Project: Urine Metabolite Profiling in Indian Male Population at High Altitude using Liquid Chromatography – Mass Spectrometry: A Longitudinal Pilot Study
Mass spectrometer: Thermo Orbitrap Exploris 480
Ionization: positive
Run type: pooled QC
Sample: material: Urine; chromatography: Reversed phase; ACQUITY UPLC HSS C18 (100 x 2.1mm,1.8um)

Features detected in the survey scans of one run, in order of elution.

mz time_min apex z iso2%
152.071 3.07 5.5e6 - -
113.060 3.07 3.6e6 - -
283.165 3.09 1.9e7 1 -
209.092 3.09 8.9e6 1 -
376.092 3.09 6.0e6 1 -
192.066 3.09 2.7e6 - -
272.124 3.09 2.7e6 - -
155.053 3.09 2.6e6 - -
237.087 3.12 7.8e6 1 -
199.108 3.13 1.9e7 1 -
274.165 3.13 1.1e7 1 -
361.070 3.13 9.0e6 1 5
157.097 3.13 3.3e6 - -
178.090 3.13 2.7e6 - -
212.055 3.15 4.2e6 1 -
239.100 3.15 2.7e6 - -
372.177 3.17 5.3e6 1 -
152.065 3.18 1.0e7 1 -
278.069 3.18 4.1e6 1 -
375.224 3.18 2.6e6 1 -
208.043 3.21 1.2e7 1 5
222.079 3.21 9.5e6 1 7
293.057 3.21 7.5e6 - -
747.130 3.21 6.8e6 1 11
158.027 3.21 4.6e6 - -
254.048 3.21 4.5e6 1 -
146.081 3.21 4.1e6 - -
266.106 3.21 3.5e6 1 -
152.058 3.21 2.8e6 - -
263.139 3.21 2.6e6 - -
384.134 3.21 2.4e6 1 -
541.142 3.23 1.5e7 1 10
305.086 3.23 6.1e6 1 -
364.124 3.23 6.0e6 1 -
213.098 3.23 4.7e6 1 -
182.027 3.23 4.7e6 - -
225.069 3.23 4.5e6 1 -
140.017 3.23 4.2e6 - -
617.164 3.23 3.0e6 1 -
272.074 3.23 2.8e6 - -
396.163 3.25 1.0e7 1 -
140.071 3.26 1.0e7 1 -
171.065 3.26 4.2e6 1 -
180.063 3.26 2.7e6 - -
231.134 3.30 1.7e7 1 -
253.116 3.30 2.5e6 1 -
204.087 3.31 3.2e6 1 -
298.115 3.33 7.3e6 - -
180.066 3.33 6.9e6 - -
136.039 3.33 4.1e6 - -
230.139 3.33 4.0e6 1 -
144.066 3.33 3.3e6 - -
872.360 3.33 2.8e6 1 -
152.057 3.34 8.7e6 1 -
125.071 3.34 6.3e6 1 -
182.079 3.34 5.4e6 - -
181.097 3.36 1.2e7 1 -
162.022 3.36 4.0e6 - -
262.165 3.36 2.9e6 1 -
189.076 3.38 7.8e6 1 -
142.086 3.38 7.1e6 1 -
137.046 3.38 4.7e6 - -
178.090 3.39 1.6e7 1 4
269.059 3.39 5.7e6 1 5
383.131 3.39 3.1e6 - -
200.072 3.39 2.7e6 1 -
396.150 3.41 8.6e6 1 -
209.011 3.43 4.5e6 - -
129.055 3.44 8.7e6 1 -
221.092 3.46 1.9e7 1 -
279.134 3.47 6.4e6 - -
269.113 3.47 3.7e6 1 -
334.107 3.47 2.7e6 - -
263.139 3.49 4.3e6 1 -
453.198 3.51 1.0e7 1 -
274.165 3.51 6.5e6 1 -
249.085 3.51 4.8e6 1 -
164.038 3.51 3.6e6 - -
531.182 3.54 1.2e7 1 6
166.072 3.55 1.1e7 - -
261.145 3.55 7.2e6 1 -
285.145 3.55 6.0e6 1 -
169.036 3.55 5.7e6 - -
301.078 3.55 3.9e6 - -
118.086 3.57 5.9e6 - -
378.166 3.57 4.0e6 1 -
182.118 3.57 3.6e6 - -
532.098 3.57 2.8e6 1 -
331.096 3.59 6.4e6 1 -
276.181 3.59 6.0e6 1 -
170.081 3.59 3.3e6 - -
249.054 3.60 8.5e6 - -
254.009 3.60 7.1e6 - -
283.140 3.60 2.9e6 1 -
562.116 3.60 2.6e6 - -
1010.221 3.60 2.6e6 1 -
184.060 3.62 1.2e7 1 -
161.092 3.62 3.1e6 - -
277.080 3.62 2.7e6 - -
238.071 3.64 7.1e6 1 -
109.028 3.64 3.4e6 - -
218.139 3.65 1.4e7 1 -
200.128 3.65 1.3e7 1 -
112.051 3.65 1.0e7 - -
517.124 3.65 4.3e6 1 -
256.118 3.65 3.8e6 - -
802.219 3.65 3.5e6 1 -
170.118 3.65 3.2e6 - -
234.097 3.67 1.6e7 1 20
145.086 3.67 8.5e6 1 -
209.092 3.67 7.4e6 1 -
282.120 3.67 6.9e6 - -
216.087 3.67 6.0e6 1 -
438.187 3.67 5.3e6 1 -
198.076 3.67 5.1e6 1 -
253.118 3.67 3.3e6 - -
127.075 3.67 3.0e6 - -
470.177 3.68 5.2e6 1 -
628.609 3.68 4.3e6 3 -
546.584 3.68 3.8e6 3 -
292.060 3.70 1.3e7 1 6
212.103 3.70 1.1e7 - -
762.174 3.70 4.0e6 1 17
276.017 3.70 2.8e6 - -
137.046 3.72 1.6e7 - -
295.086 3.72 1.2e7 1 -
511.251 3.72 2.5e6 - -
194.103 3.73 9.1e6 - -
173.081 3.73 6.3e6 - -
334.186 3.73 3.0e6 1 -
226.371 3.73 2.9e6 - -
233.151 3.75 5.0e6 - -
242.100 3.75 4.2e6 - -
580.597 3.75 3.6e6 - -
207.051 3.75 3.2e6 - -
184.097 3.75 3.0e6 - -
322.168 3.75 2.5e6 - -
130.050 3.76 1.3e7 - -
153.074 3.76 9.8e6 - -
202.107 3.76 6.4e6 1 -
139.123 3.76 3.4e6 - -
561.219 3.76 3.3e6 - -
107.049 3.76 2.9e6 - -
303.095 3.78 9.4e6 - -
693.229 3.78 8.0e6 - -
264.087 3.78 5.9e6 1 -
263.103 3.78 5.3e6 1 -
121.028 3.78 4.2e6 - -
564.187 3.78 3.8e6 - -
129.066 3.78 3.5e6 - -
152.107 3.78 3.4e6 - -
394.172 3.78 3.1e6 - -
661.170 3.78 3.1e6 - -
644.144 3.78 2.5e6 - -
223.108 3.80 1.0e7 1 -
183.113 3.80 2.6e6 - -
288.144 3.81 1.0e7 1 -
102.128 3.81 6.4e6 - -
196.097 3.81 5.5e6 - -
231.084 3.81 4.0e6 - -
610.283 3.81 2.8e6 - -
182.081 3.81 2.7e6 - -
183.076 3.81 2.6e6 - -
121.072 3.83 1.9e7 1 -
110.060 3.83 1.6e7 1 -
357.104 3.83 8.7e6 1 9
558.252 3.83 7.8e6 2 -
423.186 3.83 6.9e6 1 -
209.102 3.83 4.8e6 - -
496.166 3.83 4.0e6 1 -
189.102 3.83 3.9e6 - -
440.213 3.83 3.9e6 1 -
517.255 3.83 2.8e6 - -
195.123 3.83 2.6e6 - -
231.170 3.83 2.4e6 - -
696.317 3.85 5.5e6 3 -
197.067 3.85 3.9e6 - -
254.114 3.85 3.4e6 - -
311.160 3.85 3.3e6 - -
238.107 3.86 5.7e6 1 -
218.042 3.86 4.7e6 - -
328.223 3.86 3.8e6 1 -
268.104 3.86 3.8e6 - -
316.096 3.86 2.8e6 - -
389.202 3.88 6.4e6 - -
312.101 3.88 6.3e6 - -
241.118 3.88 3.7e6 - -
197.128 3.88 3.6e6 - -
256.118 3.88 2.8e6 - -
390.140 3.88 2.7e6 - -
358.113 3.89 2.3e7 1 -
380.095 3.89 1.4e7 1 -
549.247 3.89 1.0e7 2 -
471.172 3.89 5.4e6 1 -
553.167 3.89 3.9e6 1 -
260.059 3.89 3.7e6 - -
332.170 3.89 3.7e6 - -
314.160 3.89 3.5e6 - -
715.219 3.89 3.4e6 - -
432.170 3.89 3.3e6 1 -
200.092 3.89 2.9e6 - -
398.149 3.89 2.8e6 - -
180.066 3.91 8.2e6 - -
396.069 3.91 3.9e6 - -
278.106 3.91 3.7e6 - -
732.246 3.91 3.0e6 - -
318.166 3.91 2.9e6 - -
290.164 3.91 2.5e6 - -
207.051 3.93 7.4e6 - -
201.123 3.93 4.9e6 1 -
143.053 3.93 3.9e6 - -
535.196 3.93 2.9e6 - -
114.068 3.93 2.7e6 - -
223.100 3.94 8.5e6 - -
361.172 3.94 4.1e6 1 -
281.107 3.94 3.9e6 - -
398.142 3.94 2.7e6 - -
764.259 3.94 2.4e6 - -
533.239 3.96 2.1e7 1 3
316.223 3.96 1.9e7 1 -
223.144 3.96 1.1e7 - -
750.672 3.96 9.8e6 3 -
225.135 3.96 9.4e6 - -
101.060 3.96 3.6e6 - -
310.092 3.96 3.4e6 1 -
736.832 3.96 2.8e6 - -
244.129 3.96 2.7e6 - -
209.092 3.96 2.5e6 - -
263.139 3.98 8.7e6 1 -
754.592 3.98 8.3e6 - -
287.160 3.98 6.9e6 - -
447.216 3.98 6.0e6 1 -
754.341 3.98 4.6e6 2 -
551.209 3.98 4.5e6 - -
224.103 3.98 4.4e6 - -
309.142 3.98 4.2e6 - -
376.172 3.98 4.1e6 - -
482.169 3.98 3.6e6 - -
324.119 3.98 3.1e6 - -
261.090 3.98 2.8e6 - -
464.243 3.98 2.5e6 - -
297.181 3.99 1.5e7 1 -
327.069 3.99 1.3e7 1 -
362.156 3.99 5.8e6 1 -
397.111 3.99 5.3e6 - -
621.250 3.99 4.6e6 1 -
552.212 3.99 3.3e6 - -
384.165 3.99 2.9e6 - -
195.113 3.99 2.9e6 - -
238.094 4.01 1.5e7 1 -
229.118 4.01 9.6e6 1 -
253.130 4.01 6.2e6 - -
281.186 4.01 3.7e6 1 -
230.102 4.01 3.5e6 - -
181.072 4.02 2.0e7 - -
456.725 4.02 8.1e6 2 -
174.022 4.02 5.9e6 - -
821.292 4.02 4.3e6 2 -
432.162 4.02 4.2e6 1 -
1106.479 4.02 3.4e6 2 -
438.197 4.02 3.2e6 1 -
162.055 4.02 2.8e6 - -
156.011 4.02 2.6e6 - -
1141.997 4.04 6.0e6 2 -
437.156 4.04 4.7e6 1 -
307.165 4.04 3.8e6 1 -
292.085 4.04 3.4e6 - -
643.092 4.04 3.0e6 - -
815.877 4.04 2.7e6 - -
642.891 4.04 2.7e6 - -
208.097 4.04 2.6e6 - -
643.292 4.04 2.5e6 - -
213.098 4.06 1.3e7 - -
185.103 4.06 7.7e6 - -
271.075 4.06 7.2e6 - -
637.224 4.06 5.7e6 1 -
351.032 4.06 3.2e6 - -
818.119 4.06 3.0e6 - -
334.186 4.07 1.4e7 1 -
183.065 4.07 8.5e6 1 -
381.079 4.07 7.5e6 1 -
165.055 4.07 6.4e6 - -
412.165 4.07 6.2e6 1 -
605.219 4.07 6.0e6 1 -
285.127 4.07 5.9e6 - -
187.144 4.07 5.6e6 - -
359.097 4.07 4.2e6 - -
436.229 4.07 3.2e6 1 -
406.161 4.07 2.6e6 - -
313.151 4.07 2.5e6 - -
224.128 4.09 1.7e7 1 -
382.136 4.09 1.5e7 - -
277.118 4.09 1.1e7 1 -
693.982 4.09 4.8e6 3 -
334.161 4.09 4.3e6 - -
301.049 4.09 3.1e6 - -
104.071 4.10 1.6e7 1 -
180.087 4.10 1.6e7 - -
162.022 4.10 5.4e6 - -
177.999 4.10 4.8e6 - -
318.166 4.10 4.4e6 - -
198.112 4.10 3.7e6 - -
268.166 4.10 3.1e6 - -
307.092 4.10 2.9e6 - -
418.172 4.12 6.6e6 1 -
200.038 4.12 6.3e6 - -
160.097 4.12 5.6e6 - -
618.784 4.12 5.5e6 2 -
329.080 4.12 4.8e6 - -
151.123 4.12 4.0e6 - -
263.103 4.12 3.9e6 - -
182.027 4.12 2.5e6 - -
346.223 4.14 1.9e7 - -
320.207 4.14 1.6e7 1 -
213.123 4.14 8.5e6 - -
376.197 4.14 6.0e6 - -
196.097 4.14 5.8e6 - -
683.651 4.14 5.7e6 3 -
173.081 4.14 5.3e6 - -
334.112 4.14 5.3e6 - -
226.107 4.14 4.8e6 - -
414.181 4.14 3.4e6 - -
137.060 4.14 3.3e6 - -
314.160 4.14 2.8e6 - -
171.149 4.14 2.5e6 - -
313.127 4.15 1.3e7 - -
409.208 4.15 8.7e6 1 -
425.189 4.15 8.0e6 - -
326.110 4.15 6.2e6 - -
590.257 4.15 5.3e6 - -
243.134 4.15 5.0e6 - -
181.085 4.15 4.9e6 - -
273.145 4.15 4.3e6 - -
155.070 4.15 4.1e6 - -
139.123 4.15 4.1e6 - -
526.244 4.15 3.4e6 2 -
158.081 4.17 1.6e7 1 -
397.197 4.17 6.8e6 - -
190.107 4.17 6.4e6 - -
433.146 4.17 5.8e6 1 -
172.097 4.17 5.5e6 - -
390.140 4.17 4.8e6 - -
441.187 4.17 4.1e6 - -
395.145 4.17 4.0e6 1 -
115.075 4.17 3.8e6 - -
241.118 4.17 3.8e6 - -
340.223 4.17 2.8e6 - -
216.088 4.17 2.5e6 - -
724.333 4.19 1.1e7 3 -
492.184 4.19 1.0e7 - -
743.340 4.19 7.7e6 3 -
489.117 4.19 4.5e6 1 -
459.172 4.19 3.6e6 - -
255.084 4.19 2.8e6 - -
297.181 4.20 1.9e7 1 -
368.145 4.20 8.5e6 - -
197.081 4.20 4.6e6 - -
295.213 4.20 4.5e6 - -
179.070 4.20 4.4e6 - -
1085.996 4.20 4.4e6 2 -
463.255 4.20 4.3e6 - -
230.186 4.20 4.3e6 - -
394.113 4.20 3.7e6 - -
267.098 4.20 3.6e6 - -
385.112 4.20 3.5e6 - -
765.016 4.20 3.0e6 3 -
209.092 4.22 2.1e7 1 -
143.118 4.22 1.5e7 1 -
253.118 4.22 1.5e7 - -
231.134 4.22 9.5e6 - -
167.118 4.22 9.2e6 - -
391.232 4.22 8.7e6 1 -
146.081 4.22 5.4e6 - -
187.144 4.22 5.1e6 - -
223.084 4.22 4.3e6 - -
165.139 4.22 3.8e6 - -
209.128 4.22 3.4e6 - -
409.172 4.22 3.2e6 - -
445.182 4.22 3.1e6 - -
271.129 4.22 2.5e6 - -
741.336 4.22 2.4e6 3 -
148.112 4.23 2.0e7 1 -
432.217 4.23 1.6e7 1 -
439.255 4.23 1.4e7 1 -
259.202 4.23 1.3e7 1 -
486.256 4.23 1.1e7 1 -
318.191 4.23 1.1e7 - -
143.070 4.23 8.8e6 - -
332.134 4.23 7.4e6 - -
256.075 4.23 7.1e6 - -
197.056 4.23 6.6e6 - -
459.107 4.23 6.5e6 - -
183.102 4.23 6.4e6 - -
375.140 4.23 5.1e6 - -
165.091 4.23 4.4e6 - -
190.090 4.23 3.6e6 - -
192.102 4.23 3.5e6 - -
171.065 4.23 3.4e6 - -
368.098 4.23 3.0e6 - -
549.162 4.23 2.9e6 - -
